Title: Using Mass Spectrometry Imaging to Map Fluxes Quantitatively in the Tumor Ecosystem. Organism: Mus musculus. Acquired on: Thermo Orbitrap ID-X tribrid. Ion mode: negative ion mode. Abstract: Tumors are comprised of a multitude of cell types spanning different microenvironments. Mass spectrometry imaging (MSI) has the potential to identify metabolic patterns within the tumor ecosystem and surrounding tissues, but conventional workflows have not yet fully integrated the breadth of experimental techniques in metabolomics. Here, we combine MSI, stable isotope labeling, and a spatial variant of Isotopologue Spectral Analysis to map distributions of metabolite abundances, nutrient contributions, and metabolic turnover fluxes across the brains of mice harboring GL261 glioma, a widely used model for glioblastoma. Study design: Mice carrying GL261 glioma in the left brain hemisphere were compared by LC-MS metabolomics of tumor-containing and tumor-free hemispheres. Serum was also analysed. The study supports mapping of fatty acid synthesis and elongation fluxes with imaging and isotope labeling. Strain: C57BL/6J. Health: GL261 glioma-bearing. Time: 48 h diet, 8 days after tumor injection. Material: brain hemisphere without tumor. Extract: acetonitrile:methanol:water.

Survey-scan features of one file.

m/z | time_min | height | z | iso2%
173.494 | 6.56 | 1.7e4 | - | -
174.024 | 6.56 | 7.5e3 | - | -
71.014 | 6.56 | 6.6e3 | - | -
173.983 | 6.56 | 5.4e3 | - | -
174.029 | 6.56 | 5.4e3 | - | -
174.065 | 6.56 | 4.9e3 | - | -
121.029 | 6.56 | 3.3e3 | - | -
174.110 | 6.56 | 2.8e3 | - | -
113.036 | 6.56 | 2.7e3 | - | -
124.040 | 6.56 | 2.3e3 | - | -
532.158 | 6.59 | 2.5e4 | 1 | -
182.058 | 6.59 | 1.2e4 | - | -
173.496 | 6.59 | 1.0e4 | - | -
89.044 | 6.59 | 8.8e3 | - | -
123.902 | 6.59 | 6.8e3 | - | -
729.188 | 6.59 | 5.7e3 | - | -
173.355 | 6.59 | 5.4e3 | - | -
93.019 | 6.59 | 4.7e3 | - | -
168.043 | 6.59 | 4.4e3 | - | -
115.040 | 6.59 | 2.6e3 | - | -
91.030 | 6.59 | 2.4e3 | - | -
96.009 | 6.59 | 2.3e3 | - | -
138.020 | 6.59 | 2.2e3 | - | -
343.093 | 6.59 | 1.6e3 | - | -
196.023 | 6.61 | 2.1e4 | - | -
102.055 | 6.61 | 1.5e4 | - | -
244.059 | 6.61 | 1.3e4 | - | -
156.946 | 6.61 | 1.3e4 | - | -
131.035 | 6.61 | 7.7e3 | - | -
114.018 | 6.61 | 7.4e3 | - | -
130.087 | 6.61 | 6.1e3 | - | -
159.030 | 6.61 | 5.0e3 | - | -
387.045 | 6.61 | 4.9e3 | - | -
116.072 | 6.61 | 4.4e3 | - | -
70.030 | 6.61 | 2.4e3 | - | -
122.985 | 6.61 | 1.9e3 | - | -
95.962 | 6.61 | 1.7e3 | - | -
273.038 | 6.64 | 1.0e4 | - | -
148.040 | 6.64 | 3.6e3 | - | -
142.051 | 6.64 | 3.1e3 | - | -
349.089 | 6.64 | 3.0e3 | - | -
177.040 | 6.67 | 2.1e4 | - | -
171.006 | 6.67 | 1.6e4 | - | -
154.947 | 6.67 | 1.1e4 | - | -
329.061 | 6.67 | 1.0e4 | - | -
154.012 | 6.67 | 8.7e3 | - | -
161.046 | 6.67 | 8.3e3 | - | -
273.966 | 6.67 | 7.0e3 | - | -
104.035 | 6.67 | 5.5e3 | - | -
78.967 | 6.67 | 4.5e3 | - | -
224.023 | 6.67 | 3.3e3 | - | -
101.061 | 6.67 | 2.2e3 | - | -
382.550 | 6.70 | 1.1e4 | 2 | -
96.977 | 6.70 | 1.0e4 | - | -
99.926 | 6.70 | 9.1e3 | - | -
172.958 | 6.70 | 8.4e3 | - | -
74.025 | 6.70 | 8.3e3 | - | -
194.905 | 6.70 | 8.2e3 | - | -
73.029 | 6.70 | 7.3e3 | - | -
287.050 | 6.70 | 5.4e3 | - | -
80.965 | 6.70 | 2.6e3 | - | -
93.009 | 6.70 | 2.4e3 | - | -
95.980 | 6.73 | 1.8e4 | - | -
766.111 | 6.73 | 1.4e4 | 1 | -
766.103 | 6.73 | 8.3e3 | 1 | -
174.049 | 6.73 | 7.2e3 | - | -
166.029 | 6.73 | 1.4e3 | - | -
93.001 | 6.76 | 2.4e4 | - | -
229.010 | 6.76 | 2.0e4 | - | -
118.023 | 6.76 | 1.8e4 | 1 | -
73.029 | 6.76 | 1.5e4 | - | -
174.957 | 6.76 | 1.5e4 | - | -
163.024 | 6.76 | 1.0e4 | - | -
225.098 | 6.76 | 7.4e3 | - | -
118.918 | 6.76 | 6.1e3 | - | -
99.009 | 6.76 | 5.8e3 | - | -
98.025 | 6.76 | 4.5e3 | - | -
254.697 | 6.76 | 4.0e3 | - | -
87.003 | 6.76 | 2.9e3 | - | -
214.042 | 6.76 | 2.6e3 | - | -
212.963 | 6.76 | 2.1e3 | - | -
113.024 | 6.76 | 2.1e3 | - | -
304.044 | 6.76 | 1.9e3 | - | -
126.017 | 6.76 | 1.7e3 | - | -
116.960 | 6.76 | 1.6e3 | - | -
114.056 | 6.76 | 1.4e3 | - | -
194.906 | 6.80 | 2.4e4 | - | -
154.947 | 6.80 | 1.6e4 | - | -
207.051 | 6.80 | 1.5e4 | - | -
166.054 | 6.80 | 1.3e4 | - | -
96.978 | 6.80 | 1.3e4 | - | -
172.958 | 6.80 | 1.3e4 | - | -
126.905 | 6.80 | 1.1e4 | - | -
235.954 | 6.80 | 1.1e4 | - | -
278.001 | 6.80 | 1.0e4 | - | -
236.031 | 6.80 | 9.0e3 | - | -
211.001 | 6.80 | 8.9e3 | - | -
300.050 | 6.80 | 5.8e3 | - | -
305.996 | 6.80 | 4.7e3 | - | -
100.986 | 6.80 | 4.6e3 | - | -
216.053 | 6.80 | 4.4e3 | - | -
173.009 | 6.80 | 4.4e3 | - | -
205.036 | 6.80 | 4.1e3 | - | -
538.088 | 6.80 | 4.0e3 | - | -
234.924 | 6.80 | 4.0e3 | - | -
231.060 | 6.80 | 3.7e3 | - | -
140.012 | 6.80 | 3.6e3 | - | -
195.906 | 6.80 | 3.5e3 | - | -
232.925 | 6.80 | 3.1e3 | - | -
191.020 | 6.80 | 3.0e3 | - | -
401.007 | 6.80 | 3.0e3 | - | -
80.975 | 6.80 | 2.7e3 | - | -
144.975 | 6.80 | 2.6e3 | - | -
152.996 | 6.80 | 2.6e3 | - | -
233.078 | 6.80 | 2.5e3 | - | -
451.089 | 6.80 | 2.3e3 | - | -
272.884 | 6.80 | 2.0e3 | - | -
188.056 | 6.80 | 2.0e3 | - | -
179.056 | 6.80 | 2.0e3 | - | -
230.023 | 6.80 | 1.8e3 | - | -
170.997 | 6.80 | 1.8e3 | - | -
198.954 | 6.80 | 1.8e3 | - | -
191.056 | 6.80 | 1.7e3 | - | -
91.030 | 6.80 | 1.7e3 | - | -
345.011 | 6.80 | 1.6e3 | - | -
306.990 | 6.80 | 1.5e3 | - | -
188.018 | 6.80 | 1.5e3 | - | -
155.947 | 6.80 | 1.4e3 | - | -
248.984 | 6.80 | 1.4e3 | - | -
160.949 | 6.80 | 1.3e3 | - | -
112.052 | 6.83 | 1.9e4 | - | -
274.105 | 6.83 | 1.5e4 | 1 | -
133.012 | 6.83 | 8.1e3 | - | -
175.025 | 6.83 | 6.8e3 | - | -
116.047 | 6.83 | 4.0e3 | - | -
557.083 | 6.83 | 1.5e3 | - | -
127.897 | 6.83 | 1.5e3 | - | -
93.973 | 6.83 | 1.3e3 | - | -
214.046 | 6.86 | 2.5e4 | - | -
89.024 | 6.86 | 1.6e4 | - | -
235.046 | 6.86 | 4.2e3 | - | -
428.027 | 6.86 | 4.1e3 | - | -
306.980 | 6.86 | 3.4e3 | - | -
270.969 | 6.86 | 3.3e3 | - | -
164.028 | 6.86 | 2.8e3 | - | -
251.004 | 6.86 | 1.5e3 | - | -
154.062 | 6.86 | 1.4e3 | - | -
138.980 | 6.86 | 1.4e3 | - | -
487.103 | 6.89 | 1.1e4 | - | -
85.030 | 6.89 | 5.6e3 | - | -
168.991 | 6.89 | 5.2e3 | - | -
247.082 | 6.89 | 3.3e3 | - | -
258.039 | 6.89 | 2.7e3 | - | -
253.050 | 6.89 | 2.5e3 | - | -
101.061 | 6.89 | 1.8e3 | - | -
133.002 | 6.89 | 1.6e3 | - | -
559.065 | 6.92 | 1.6e4 | 1 | -
154.996 | 6.92 | 1.2e4 | - | -
145.014 | 6.92 | 1.1e4 | - | -
580.043 | 6.92 | 4.6e3 | - | -
278.530 | 6.92 | 4.5e3 | - | -
75.008 | 6.95 | 1.0e4 | 1 | -
193.036 | 6.95 | 7.6e3 | - | -
580.050 | 6.95 | 7.5e3 | 1 | -
174.089 | 6.95 | 5.2e3 | - | -
131.083 | 6.95 | 4.1e3 | - | -
289.019 | 6.95 | 3.8e3 | - | -
133.008 | 6.95 | 3.7e3 | - | -
133.024 | 6.95 | 3.7e3 | - | -
133.006 | 6.95 | 3.4e3 | - | -
133.003 | 6.95 | 2.9e3 | - | -
132.999 | 6.95 | 1.9e3 | - | -
71.014 | 6.95 | 1.8e3 | - | -
132.556 | 6.95 | 1.6e3 | - | -
132.976 | 6.95 | 1.4e3 | - | -
232.940 | 6.98 | 4.9e3 | - | -
133.025 | 6.98 | 2.3e3 | - | -
239.035 | 6.98 | 2.2e3 | - | -
90.972 | 6.98 | 2.1e3 | - | -
72.993 | 6.98 | 1.7e3 | - | -
101.025 | 7.01 | 1.5e4 | - | -
267.037 | 7.01 | 1.3e4 | - | -
628.060 | 7.01 | 6.2e3 | - | -
100.986 | 7.01 | 4.3e3 | - | -
121.030 | 7.01 | 3.1e3 | - | -
122.968 | 7.01 | 2.0e3 | - | -
273.039 | 7.01 | 1.6e3 | - | -
174.957 | 7.05 | 1.3e4 | - | -
275.126 | 7.05 | 1.1e4 | - | -
126.905 | 7.05 | 9.9e3 | - | -
96.978 | 7.05 | 9.0e3 | - | -
234.914 | 7.05 | 7.0e3 | - | -
302.535 | 7.05 | 6.4e3 | 2 | -
613.144 | 7.05 | 4.8e3 | - | -
122.907 | 7.05 | 4.4e3 | - | -
67.342 | 7.05 | 3.9e3 | - | -
161.009 | 7.05 | 3.1e3 | - | -
115.004 | 7.05 | 3.0e3 | - | -
334.127 | 7.05 | 2.3e3 | - | -
135.030 | 7.05 | 2.2e3 | - | -
